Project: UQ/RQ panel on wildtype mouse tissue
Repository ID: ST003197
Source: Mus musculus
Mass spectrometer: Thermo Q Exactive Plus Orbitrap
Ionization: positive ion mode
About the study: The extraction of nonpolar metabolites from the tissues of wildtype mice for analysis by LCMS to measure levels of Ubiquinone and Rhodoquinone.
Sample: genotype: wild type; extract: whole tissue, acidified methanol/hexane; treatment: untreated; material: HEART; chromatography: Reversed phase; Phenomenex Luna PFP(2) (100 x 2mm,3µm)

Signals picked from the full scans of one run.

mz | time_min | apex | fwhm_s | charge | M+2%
884.663 | 8.34 | 2.7e4 | 2 | - | -
813.621 | 8.34 | 1.5e4 | 1 | - | -
614.483 | 8.34 | 1.1e4 | 1 | - | -
886.701 | 8.34 | 2.3e4 | 8 | 1 | -
647.472 | 8.34 | 1.7e4 | 8 | - | -
658.511 | 8.34 | 1.7e4 | 30 | - | -
928.716 | 8.34 | 2.1e4 | 4 | 1 | -
931.673 | 8.34 | 1.9e4 | 3 | - | -
889.653 | 8.34 | 1.5e4 | 4 | - | -
940.741 | 8.34 | 1.4e4 | 5 | - | -
914.741 | 8.34 | 1.4e4 | 3 | - | -
817.599 | 8.34 | 1.2e4 | 2 | - | -
942.734 | 8.34 | 1.1e4 | 2 | - | -
753.517 | 8.35 | 1.2e4 | 1 | 1 | -
834.597 | 8.35 | 1.1e4 | 4 | - | -
839.644 | 8.35 | 1.3e4 | 4 | - | -
648.470 | 8.35 | 1.3e4 | 3 | - | -
702.534 | 8.36 | 1.6e4 | 24 | - | -
774.573 | 8.36 | 1.3e4 | 1 | - | -
846.620 | 8.36 | 1.3e4 | 7 | - | -
643.368 | 8.36 | 1.3e4 | 2 | - | -
731.566 | 8.36 | 1.2e4 | 1 | - | -
732.546 | 8.36 | 1.1e4 | 2 | - | -
686.404 | 8.36 | 2.6e4 | 1 | - | -
666.639 | 8.36 | 1.6e4 | 7 | - | -
799.585 | 8.36 | 1.4e4 | 2 | - | -
866.688 | 8.36 | 1.4e4 | 28 | - | -
767.525 | 8.36 | 1.2e4 | 5 | - | -
673.509 | 8.36 | 1.2e4 | 3 | - | -
815.652 | 8.36 | 1.1e4 | 2 | - | -
744.579 | 8.36 | 1.1e4 | 22 | - | -
841.684 | 8.37 | 1.7e4 | 3 | - | -
810.564 | 8.37 | 1.2e4 | 2 | - | -
730.556 | 8.37 | 1.1e4 | 3 | - | -
819.591 | 8.37 | 1.6e4 | 2 | - | -
855.651 | 8.37 | 1.5e4 | 1 | - | -
693.468 | 8.37 | 1.4e4 | 2 | - | -
723.508 | 8.38 | 1.6e4 | 15 | - | -
614.485 | 8.38 | 1.5e4 | 2 | - | -
949.660 | 8.38 | 1.3e4 | 1 | - | -
777.576 | 8.38 | 1.1e4 | 2 | - | -
925.744 | 8.38 | 2.1e4 | 2 | - | -
639.422 | 8.38 | 1.5e4 | 3 | - | -
635.468 | 8.38 | 1.7e4 | 1 | - | -
760.587 | 8.38 | 1.3e4 | 2 | - | -
601.481 | 8.38 | 1.1e4 | 2 | - | -
658.517 | 8.39 | 1.5e4 | 1 | - | -
908.256 | 8.39 | 1.4e4 | 2 | - | -
660.493 | 8.39 | 1.3e4 | 5 | - | -
863.617 | 8.39 | 1.9e4 | 7 | - | -
732.556 | 8.39 | 1.3e4 | 3 | - | -
788.608 | 8.39 | 1.5e4 | 15 | - | -
924.748 | 8.39 | 1.4e4 | 1 | - | -
746.561 | 8.39 | 1.2e4 | 2 | - | -
882.661 | 8.39 | 2.0e4 | 5 | - | -
819.597 | 8.39 | 1.7e4 | 3 | - | -
931.668 | 8.39 | 1.6e4 | 1 | - | -
887.698 | 8.39 | 1.5e4 | 2 | - | -
837.589 | 8.39 | 1.5e4 | 9 | - | -
701.413 | 8.39 | 1.3e4 | 4 | - | -
748.546 | 8.39 | 1.1e4 | 3 | - | -
829.626 | 8.39 | 1.1e4 | 2 | - | -
944.720 | 8.39 | 1.1e4 | 4 | - | -
934.710 | 8.40 | 2.1e4 | 7 | - | -
791.547 | 8.40 | 1.9e4 | 11 | - | -
928.719 | 8.40 | 1.7e4 | 2 | - | -
915.701 | 8.40 | 1.7e4 | 2 | - | -
861.602 | 8.40 | 1.6e4 | 3 | 1 | -
929.693 | 8.40 | 1.6e4 | 3 | - | -
792.572 | 8.40 | 1.5e4 | 9 | - | -
753.507 | 8.40 | 1.4e4 | 8 | - | -
953.730 | 8.40 | 1.4e4 | 6 | - | -
945.729 | 8.40 | 1.4e4 | 4 | - | -
967.667 | 8.40 | 1.3e4 | 1 | - | -
840.660 | 8.40 | 1.2e4 | 5 | - | -
813.624 | 8.40 | 1.2e4 | 2 | - | -
802.596 | 8.40 | 1.2e4 | 6 | - | -
906.659 | 8.40 | 1.2e4 | 2 | - | -
686.406 | 8.40 | 2.6e4 | 2 | 1 | -
928.714 | 8.40 | 1.6e4 | 8 | - | -
882.671 | 8.40 | 1.5e4 | 1 | - | -
693.474 | 8.40 | 1.1e4 | 1 | - | -
943.717 | 8.40 | 1.8e4 | 6 | - | -
635.463 | 8.40 | 1.7e4 | 1 | - | -
841.684 | 8.40 | 1.5e4 | 1 | - | -
610.613 | 8.40 | 2.3e4 | 3 | - | -
640.593 | 8.40 | 1.8e4 | 12 | - | -
926.744 | 8.40 | 1.4e4 | 4 | - | -
945.714 | 8.40 | 1.3e4 | 3 | - | -
605.417 | 8.41 | 2.0e4 | 5 | - | -
931.679 | 8.41 | 1.7e4 | 2 | - | -
785.588 | 8.41 | 1.3e4 | 2 | - | -
846.620 | 8.41 | 1.3e4 | 3 | - | -
632.555 | 8.41 | 1.2e4 | 8 | - | -
836.586 | 8.41 | 1.2e4 | 1 | - | -
796.525 | 8.41 | 1.2e4 | 2 | - | -
661.499 | 8.41 | 1.3e4 | 2 | - | -
886.704 | 8.42 | 2.2e4 | 17 | 1 | -
914.743 | 8.42 | 1.6e4 | 1 | - | -
732.544 | 8.42 | 1.5e4 | 2 | - | -
